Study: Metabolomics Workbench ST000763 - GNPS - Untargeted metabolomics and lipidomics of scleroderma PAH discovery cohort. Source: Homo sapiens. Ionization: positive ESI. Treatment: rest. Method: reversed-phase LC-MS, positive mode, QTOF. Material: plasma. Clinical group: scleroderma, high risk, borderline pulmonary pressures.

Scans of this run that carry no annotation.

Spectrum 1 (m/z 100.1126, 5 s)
strong (>30%): 55.055 83.084 100.109
weak (<5%): 53.039

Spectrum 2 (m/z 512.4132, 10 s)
strong (>30%): 327.201 512.410
medium (5-30%): 133.090 495.371
weak (<5%): 59.062 89.061 100.111 177.107 195.128 495.409

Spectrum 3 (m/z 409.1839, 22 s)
strong (>30%): 409.182
medium (5-30%): 244.954 268.998
weak (<5%): 104.994 112.896 152.071 186.993 235.144 310.846 327.041

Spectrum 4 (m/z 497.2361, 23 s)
strong (>30%): 136.940 218.943 234.916 316.919 497.235
medium (5-30%): 300.945 332.894 398.924
weak (<5%): 332.951 414.893

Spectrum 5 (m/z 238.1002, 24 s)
strong (>30%): 156.137 238.103
medium (5-30%): 136.939 137.944 138.934 138.941 139.915 139.940 156.040
weak (<5%): 196.951

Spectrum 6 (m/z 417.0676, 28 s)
strong (>30%): 136.942 176.876 319.096 334.871 417.068
medium (5-30%): 119.082 160.901 334.919 335.127 357.008

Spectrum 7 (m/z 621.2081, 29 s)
strong (>30%): 621.210
medium (5-30%): 425.131
weak (<5%): 235.148 235.187 388.175 409.161 426.138 577.195 604.255

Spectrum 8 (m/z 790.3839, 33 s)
strong (>30%): 387.179 404.204
medium (5-30%): 105.068 121.064 267.121 415.205 453.172 790.387
weak (<5%): 376.236 376.271

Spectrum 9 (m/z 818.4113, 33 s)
strong (>30%): 415.211 432.238
medium (5-30%): 119.085 281.137 387.180 404.206 818.411
weak (<5%): 105.069 135.080 267.120

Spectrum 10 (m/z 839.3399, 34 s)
strong (>30%): 453.167
medium (5-30%): 425.136 839.339

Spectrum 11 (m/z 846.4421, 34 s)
strong (>30%): 415.210 432.236
medium (5-30%): 119.085 135.080 281.138 846.439
weak (<5%): 295.117 397.200 413.891

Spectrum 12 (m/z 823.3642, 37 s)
strong (>30%): 437.193
medium (5-30%): 409.161 823.364
weak (<5%): 453.169

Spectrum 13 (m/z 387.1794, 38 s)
strong (>30%): 105.071 175.015 331.130
medium (5-30%): 121.065 267.120 275.067
weak (<5%): 147.066 231.078 281.105 369.166

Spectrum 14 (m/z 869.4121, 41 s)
strong (>30%): 453.167 454.171 455.168

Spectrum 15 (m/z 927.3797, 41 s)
strong (>30%): 513.177 867.357 927.382
medium (5-30%): 453.159
weak (<5%): 455.167 513.112

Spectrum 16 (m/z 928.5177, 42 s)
strong (>30%): 514.180 514.315
medium (5-30%): 415.208 513.177 868.361
weak (<5%): 100.113 453.159 454.163 867.352 928.513

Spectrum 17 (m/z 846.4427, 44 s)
strong (>30%): 415.210 432.237
medium (5-30%): 119.086 281.138 846.440
weak (<5%): 135.081 295.118 397.202 413.891

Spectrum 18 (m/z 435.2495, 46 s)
strong (>30%): 418.219
medium (5-30%): 119.086 120.089 121.092 135.081 136.083 435.249
weak (<5%): 283.145 284.147 417.223

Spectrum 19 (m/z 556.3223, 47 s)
strong (>30%): 556.325
medium (5-30%): 100.113 119.087 457.226
weak (<5%): 327.199 371.224 457.204 497.195 503.403 539.413

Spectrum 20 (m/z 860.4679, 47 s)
strong (>30%): 429.226 446.252
medium (5-30%): 119.086 415.211 432.241 860.456
weak (<5%): 133.101 281.137 295.152 438.194

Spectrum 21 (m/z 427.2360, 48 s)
strong (>30%): 427.230
medium (5-30%): 59.062
weak (<5%): 100.108 105.071 131.080 409.248

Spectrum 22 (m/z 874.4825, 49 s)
strong (>30%): 415.210 460.269
medium (5-30%): 119.086
weak (<5%): 135.080 281.138 397.198 443.210 443.242 459.179 460.181

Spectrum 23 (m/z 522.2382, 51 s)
strong (>30%): 393.084 449.147
medium (5-30%): 260.992 337.024 437.196 505.216 522.238
weak (<5%): 385.160 460.174 466.180

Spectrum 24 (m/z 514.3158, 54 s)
strong (>30%): 100.113 415.212 514.315
medium (5-30%): 119.086 135.081
weak (<5%): 55.057 83.087 281.139 295.119 512.679

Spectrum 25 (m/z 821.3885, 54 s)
strong (>30%): 407.183 437.193 821.386
medium (5-30%): 453.164

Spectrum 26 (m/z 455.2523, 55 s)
strong (>30%): 455.252
medium (5-30%): 59.064 438.233
weak (<5%): 119.087 120.089 335.184 337.206 394.984 438.210 438.360

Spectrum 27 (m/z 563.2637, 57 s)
strong (>30%): 563.265
medium (5-30%): 59.064 459.166 503.137 503.306
weak (<5%): 441.198 462.191 501.110 503.027 527.285

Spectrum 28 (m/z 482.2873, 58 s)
strong (>30%): 465.357 482.290
medium (5-30%): 100.113 279.232 401.336 411.326 422.224 429.338 437.234 447.347

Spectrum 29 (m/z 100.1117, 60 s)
strong (>30%): 55.057 83.088 100.115
weak (<5%): 53.041

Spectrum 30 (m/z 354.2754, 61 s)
strong (>30%): 88.113 354.277
medium (5-30%): 98.985 267.172
weak (<5%): 88.076 155.046 211.110

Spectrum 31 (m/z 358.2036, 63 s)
strong (>30%): 256.961 341.094
medium (5-30%): 149.025 228.093 229.038 313.146 341.224 358.203
weak (<5%): 196.918 229.055

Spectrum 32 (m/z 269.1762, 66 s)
strong (>30%): 98.985 100.989 213.115 269.178
medium (5-30%): 80.974 155.047 156.049 157.050 212.113
weak (<5%): 211.115

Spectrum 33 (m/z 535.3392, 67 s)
strong (>30%): 98.985 267.170 268.175 269.178 535.340
medium (5-30%): 155.046 211.108 212.112 213.114 500.376

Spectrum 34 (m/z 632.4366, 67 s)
strong (>30%): 366.276
medium (5-30%): 100.113 267.171 632.441
weak (<5%): 155.047 211.109

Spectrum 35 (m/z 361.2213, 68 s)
strong (>30%): 129.017 185.080 240.985 259.154 301.139
medium (5-30%): 139.001 163.075 164.078 259.933 301.042

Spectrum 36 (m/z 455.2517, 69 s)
strong (>30%): 59.062 455.254
weak (<5%): 100.112 119.086 133.067 335.146 356.199 377.334 397.204 401.341

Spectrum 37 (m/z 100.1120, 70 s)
strong (>30%): 55.058 83.088 100.115
weak (<5%): 53.042

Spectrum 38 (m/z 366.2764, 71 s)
strong (>30%): 100.113 267.170 366.276
medium (5-30%): 83.087 88.077 88.113 98.985 155.046 211.109
weak (<5%): 279.094

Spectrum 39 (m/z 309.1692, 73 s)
strong (>30%): 133.064 159.116 231.102 249.112 292.250
medium (5-30%): 100.114 144.100 167.084 187.108 226.122

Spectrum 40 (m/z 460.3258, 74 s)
strong (>30%): 119.086 133.064 249.112 415.210
medium (5-30%): 135.080 231.102 233.118 309.169 425.233 460.326

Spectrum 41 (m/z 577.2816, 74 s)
strong (>30%): 478.193
medium (5-30%): 59.064 297.129 337.262 419.191 456.188 456.942 460.186 517.268 560.389

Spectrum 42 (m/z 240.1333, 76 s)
strong (>30%): 85.041 127.087 240.133
medium (5-30%): 84.083 149.023 157.971 180.985 195.123 198.104 198.138

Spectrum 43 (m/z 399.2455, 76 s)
strong (>30%): 399.249
medium (5-30%): 59.063 100.113 199.073 264.122 299.161 338.968
weak (<5%): 120.089 256.976 381.318

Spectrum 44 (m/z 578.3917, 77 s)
strong (>30%): 520.339
medium (5-30%): 184.073 502.326 578.393
weak (<5%): 104.108 451.162 561.274

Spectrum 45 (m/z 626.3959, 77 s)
strong (>30%): 568.340 626.400
medium (5-30%): 113.097 184.071 527.297 550.325
weak (<5%): 104.105 503.199 514.319 566.311

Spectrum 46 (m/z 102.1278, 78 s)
strong (>30%): 60.048 102.129
medium (5-30%): 58.069 60.085 74.098
weak (<5%): 57.072 72.083 84.084

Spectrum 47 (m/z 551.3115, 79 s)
strong (>30%): 551.315
medium (5-30%): 104.109 240.096 455.176 491.144 492.263 521.763 526.334 534.241 534.276

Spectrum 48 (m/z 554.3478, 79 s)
strong (>30%): 413.268 554.346
medium (5-30%): 100.112 184.073 455.248 496.336 507.244 537.412 542.320
weak (<5%): 119.087

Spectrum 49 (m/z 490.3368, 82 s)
strong (>30%): 88.113
medium (5-30%): 88.077
weak (<5%): 59.063 70.068 329.158 403.235 431.167 488.762

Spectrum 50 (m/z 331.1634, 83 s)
strong (>30%): 91.057 98.985 149.023 150.027 206.087 220.120 252.999 271.154 314.147 314.161

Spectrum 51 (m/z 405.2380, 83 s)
strong (>30%): 129.018 185.080 186.084 187.086 261.160 331.165 363.229 405.237
medium (5-30%): 131.023 139.003

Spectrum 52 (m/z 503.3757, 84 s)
strong (>30%): 100.113 101.116
medium (5-30%): 83.087 362.275
weak (<5%): 55.057 84.090 329.162 330.166 404.237 485.285

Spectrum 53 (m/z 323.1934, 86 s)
strong (>30%): 323.194
medium (5-30%): 151.097 282.138
weak (<5%): 59.064 84.083 138.023 197.126 240.114 262.982 305.242

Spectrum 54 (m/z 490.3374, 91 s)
strong (>30%): 88.077 88.113
weak (<5%): 70.068 100.113 403.222 403.238 445.184 473.362

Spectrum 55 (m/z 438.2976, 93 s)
strong (>30%): 100.112 438.300
medium (5-30%): 239.147 277.208 421.358
weak (<5%): 189.129 339.179 385.304 403.317 421.339

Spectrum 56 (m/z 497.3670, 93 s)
strong (>30%): 184.074 185.076 479.333
medium (5-30%): 104.108 105.111 125.000 314.279
weak (<5%): 86.098 420.259 495.762

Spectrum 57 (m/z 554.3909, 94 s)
strong (>30%): 496.339
medium (5-30%): 184.073 478.328 554.392
weak (<5%): 104.108

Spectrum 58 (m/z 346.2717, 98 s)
strong (>30%): 329.005 346.274
medium (5-30%): 98.984 174.990 176.990 252.998 284.031 302.035 329.077
weak (<5%): 215.178

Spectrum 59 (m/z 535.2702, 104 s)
strong (>30%): 535.271
medium (5-30%): 59.063
weak (<5%): 104.107 256.962 414.947 420.174 476.223 518.248 518.274 518.389

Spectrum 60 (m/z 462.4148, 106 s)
strong (>30%): 462.416
medium (5-30%): 100.112
weak (<5%): 83.089 195.120 281.178 282.183 341.020 343.200 363.307 445.125

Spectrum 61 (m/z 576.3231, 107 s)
strong (>30%): 435.172 477.216 576.319
medium (5-30%): 100.111 183.040 229.001 379.109 520.335 559.293
weak (<5%): 184.072

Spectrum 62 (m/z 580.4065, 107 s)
strong (>30%): 522.354
medium (5-30%): 184.073 504.343 580.406
weak (<5%): 104.107

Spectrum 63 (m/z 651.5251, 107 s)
strong (>30%): 651.525
medium (5-30%): 59.063 349.202 633.435
weak (<5%): 184.067 325.210 341.264 349.219 578.253 591.395

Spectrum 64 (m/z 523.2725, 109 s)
strong (>30%): 184.073 505.348
medium (5-30%): 59.063 104.108 105.111 125.000 185.077 523.270
weak (<5%): 86.097 340.292

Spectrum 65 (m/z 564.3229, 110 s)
strong (>30%): 235.148 564.324
medium (5-30%): 100.114 220.123 223.148 237.165 313.136 331.147 465.220 547.268

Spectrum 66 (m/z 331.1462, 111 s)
strong (>30%): 220.123 235.148
medium (5-30%): 205.102 223.149 313.136 314.148 331.145
weak (<5%): 98.985 237.164 281.109

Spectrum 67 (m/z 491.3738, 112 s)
strong (>30%): 229.003 435.169
medium (5-30%): 117.013 165.030 183.041 379.108 491.372
weak (<5%): 147.023 211.128 433.789

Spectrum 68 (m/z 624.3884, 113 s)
strong (>30%): 184.073 624.387
weak (<5%): 100.110 229.003 435.167 508.248 557.459 564.261 564.291 607.503

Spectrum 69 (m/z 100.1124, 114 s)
strong (>30%): 55.058 83.088 100.114
weak (<5%): 53.042

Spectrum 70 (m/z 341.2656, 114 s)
strong (>30%): 341.263
weak (<5%): 152.063 153.069 165.068 229.037 233.025 265.063 305.080 306.256 323.177

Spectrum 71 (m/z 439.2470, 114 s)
strong (>30%): 319.194 439.248
medium (5-30%): 379.216
weak (<5%): 135.079 161.134 207.102 263.127 267.288 320.198 421.288

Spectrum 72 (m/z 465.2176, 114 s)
strong (>30%): 220.122 235.147 331.145
medium (5-30%): 119.086 213.052 237.166 299.123 405.193 409.117 448.348

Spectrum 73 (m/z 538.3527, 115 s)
strong (>30%): 480.345 538.352
medium (5-30%): 100.113 259.011 437.179 439.245 478.190 478.220 503.407 521.419

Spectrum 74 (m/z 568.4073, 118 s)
strong (>30%): 510.355
medium (5-30%): 184.073 492.345 568.410
weak (<5%): 104.108

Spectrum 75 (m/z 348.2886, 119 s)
strong (>30%): 348.293
medium (5-30%): 98.985 100.113 176.990 253.002 254.986 263.212 265.125 330.990 331.007

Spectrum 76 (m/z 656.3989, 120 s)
strong (>30%): 656.392
medium (5-30%): 100.114 125.106 421.208 423.225 557.295
weak (<5%): 119.086 126.103 532.327 639.260

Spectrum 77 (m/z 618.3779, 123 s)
strong (>30%): 88.113 119.086 531.273
medium (5-30%): 88.077 133.065 263.128 307.118 397.199 411.180
weak (<5%): 616.387

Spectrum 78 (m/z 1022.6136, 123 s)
strong (>30%): 492.344
medium (5-30%): 534.275 1022.608
weak (<5%): 433.154

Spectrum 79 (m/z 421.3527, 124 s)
strong (>30%): 133.085 239.150 320.206 330.161 361.047 361.167 404.236
medium (5-30%): 139.003 257.006 326.040

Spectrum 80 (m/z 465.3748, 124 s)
strong (>30%): 171.138 213.055 283.175 293.305 311.311 345.212 405.236 447.304
medium (5-30%): 304.235 391.273

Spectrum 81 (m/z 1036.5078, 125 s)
strong (>30%): 531.274 548.298 1036.507
medium (5-30%): 397.202
weak (<5%): 119.087 133.065 263.128 307.120 411.181 547.268

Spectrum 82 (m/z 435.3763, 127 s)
strong (>30%): 323.030 378.093 379.102
medium (5-30%): 59.063 223.059 225.058 273.213 280.128 337.179 417.327

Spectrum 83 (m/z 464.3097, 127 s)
strong (>30%): 464.315
medium (5-30%): 88.114 171.136 292.298 310.311 390.279 446.306
weak (<5%): 81.073 421.279 429.340

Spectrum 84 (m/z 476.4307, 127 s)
strong (>30%): 476.430
medium (5-30%): 100.113 295.195 296.200 356.219
weak (<5%): 83.086 355.218 377.333 416.262 459.277

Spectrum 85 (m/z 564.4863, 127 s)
strong (>30%): 100.115 397.309 433.331 529.426 547.260 547.429
medium (5-30%): 119.086 235.147 415.324 504.282

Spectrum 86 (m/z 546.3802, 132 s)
strong (>30%): 341.305 487.279
medium (5-30%): 146.982
weak (<5%): 86.098 285.278 363.289 544.612

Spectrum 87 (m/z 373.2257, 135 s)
strong (>30%): 295.195 356.118
medium (5-30%): 264.239 271.936 332.183 332.276 338.273 355.227 355.256 356.315

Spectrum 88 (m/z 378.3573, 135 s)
strong (>30%): 279.093 378.358
medium (5-30%): 100.113 151.097 201.046 295.182 296.198
weak (<5%): 256.963 295.139 333.307

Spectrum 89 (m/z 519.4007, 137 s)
strong (>30%): 459.205 519.402
medium (5-30%): 295.194 434.153 460.251 463.196 501.412 502.217 502.241 502.389

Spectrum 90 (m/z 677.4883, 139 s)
strong (>30%): 617.181
medium (5-30%): 184.073 616.172 617.451 633.411
weak (<5%): 185.080 525.359 546.350 558.169 644.318

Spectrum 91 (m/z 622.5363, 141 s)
strong (>30%): 459.219 506.291 562.320
medium (5-30%): 100.114 104.108 162.945 184.074 447.220 503.244 524.370

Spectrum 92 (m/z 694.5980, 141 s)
strong (>30%): 694.596
medium (5-30%): 100.113 579.533 634.439
weak (<5%): 83.087 184.066 279.230 577.482 595.255 595.489

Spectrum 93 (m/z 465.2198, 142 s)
strong (>30%): 220.124 235.148 331.146 465.221
medium (5-30%): 197.069 223.150 237.162 281.104 299.116 405.225

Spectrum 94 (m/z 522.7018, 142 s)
strong (>30%): 184.073 491.796 504.343 504.423 505.422 506.363
medium (5-30%): 100.111 104.110 459.227 504.404

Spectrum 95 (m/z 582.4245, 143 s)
strong (>30%): 524.370
medium (5-30%): 184.073 506.360 582.424
weak (<5%): 104.108

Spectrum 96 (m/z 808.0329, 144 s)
strong (>30%): 546.353
medium (5-30%): 487.279 808.034
weak (<5%): 104.108 538.396 547.354

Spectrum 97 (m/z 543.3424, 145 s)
strong (>30%): 543.343
medium (5-30%): 506.360 513.807
weak (<5%): 104.108 162.947 330.224 341.306 459.215 506.288 526.446

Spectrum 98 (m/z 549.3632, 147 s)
strong (>30%): 532.278
medium (5-30%): 119.085 120.089 133.065 263.128 398.205 490.287 549.364
weak (<5%): 264.133 412.183

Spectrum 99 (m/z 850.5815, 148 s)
strong (>30%): 546.355 850.586
medium (5-30%): 214.156 465.234 487.280 637.302 659.291 790.520 791.455
weak (<5%): 659.277

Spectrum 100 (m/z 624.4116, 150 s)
strong (>30%): 624.411
medium (5-30%): 59.063 520.277 525.366 562.319 564.201
weak (<5%): 184.076 564.306 579.234 589.430
